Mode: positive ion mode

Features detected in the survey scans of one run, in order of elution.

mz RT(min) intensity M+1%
790.598 13.50 3.8e1 -
182.966 13.51 9.2e1 -
570.456 13.51 3.9e1 -
422.382 13.53 3.9e1 -
141.962 13.54 4.5e1 -
572.452 13.56 3.8e1 -
408.370 13.57 3.4e1 -
422.376 13.58 4.6e1 -
313.911 13.58 3.1e1 -
440.361 13.59 6.1e1 -
614.494 13.60 5.5e1 -
103.508 13.61 3.6e1 -
396.352 13.61 4.6e1 -
335.285 13.61 3.2e1 -
424.380 13.62 6.0e1 -
113.966 13.62 4.4e1 -
158.007 13.62 4.2e1 -
747.574 13.63 3.1e1 -
425.221 13.65 5.5e1 30
528.416 13.65 5.0e1 -
329.163 13.66 7.3e1 -
366.348 13.66 4.6e1 -
436.395 13.66 4.0e1 -
572.454 13.67 3.8e1 -
434.280 13.67 3.4e1 -
458.170 13.67 3.3e1 -
512.421 13.67 4.2e1 -
186.980 13.68 7.1e1 -
141.960 13.68 4.9e1 -
468.385 13.68 3.7e1 -
747.584 13.69 4.1e1 -
151.956 13.69 3.7e1 -
144.985 13.70 3.1e1 -
526.432 13.71 5.6e1 -
834.625 13.71 5.0e1 65
614.488 13.72 6.3e1 -
747.567 13.72 3.8e1 40
408.357 13.72 3.8e1 -
482.410 13.73 5.1e1 -
153.953 13.73 3.9e1 -
791.598 13.74 3.4e1 -
448.393 13.75 3.5e1 -
702.538 13.77 8.9e1 -
149.956 13.77 7.1e1 -
878.653 13.77 3.5e1 60
746.577 13.78 8.4e1 -
154.979 13.78 5.4e1 -
396.348 13.78 3.9e1 -
440.364 13.79 5.7e1 -
834.618 13.79 5.6e1 -
484.390 13.80 7.6e1 -
412.398 13.81 3.5e1 -
513.443 13.81 3.1e1 -
141.960 13.82 5.0e1 -
659.524 13.82 4.8e1 -
572.448 13.82 3.8e1 -
145.957 13.82 3.5e1 -
142.991 13.82 3.0e1 -
153.955 13.85 3.6e1 -
313.906 13.85 3.3e1 -
527.436 13.86 3.6e1 -
423.345 13.86 3.5e1 -
335.279 13.86 3.4e1 -
834.629 13.87 5.8e1 -
154.970 13.87 3.7e1 -
243.887 13.87 3.3e1 -
484.392 13.88 6.8e1 -
468.396 13.88 6.2e1 -
186.985 13.88 5.8e1 -
156.992 13.88 3.2e1 -
450.413 13.89 4.2e1 -
165.989 13.89 4.1e1 -
556.444 13.89 3.9e1 -
366.334 13.89 5.1e1 -
454.381 13.90 5.7e1 -
746.575 13.91 1.0e2 41
424.382 13.91 9.0e1 -
512.421 13.91 4.9e1 -
790.599 13.92 8.8e1 -
572.458 13.92 3.8e1 -
151.953 13.92 3.6e1 -
716.570 13.92 3.2e1 -
482.411 13.93 6.1e1 -
401.297 13.93 3.2e1 -
542.431 13.93 3.1e1 -
556.452 13.94 3.1e1 -
659.519 13.95 4.7e1 -
462.409 13.95 3.2e1 -
438.396 13.96 9.7e1 35
366.327 13.96 4.8e1 -
380.332 13.96 4.1e1 -
153.955 13.96 4.0e1 -
158.004 13.96 2.9e1 -
394.353 13.97 4.5e1 -
496.440 13.97 3.8e1 -
542.444 13.97 3.1e1 45
584.478 13.98 3.2e1 -
436.396 13.99 4.9e1 -
512.415 13.99 4.6e1 -
746.578 13.99 9.1e1 -
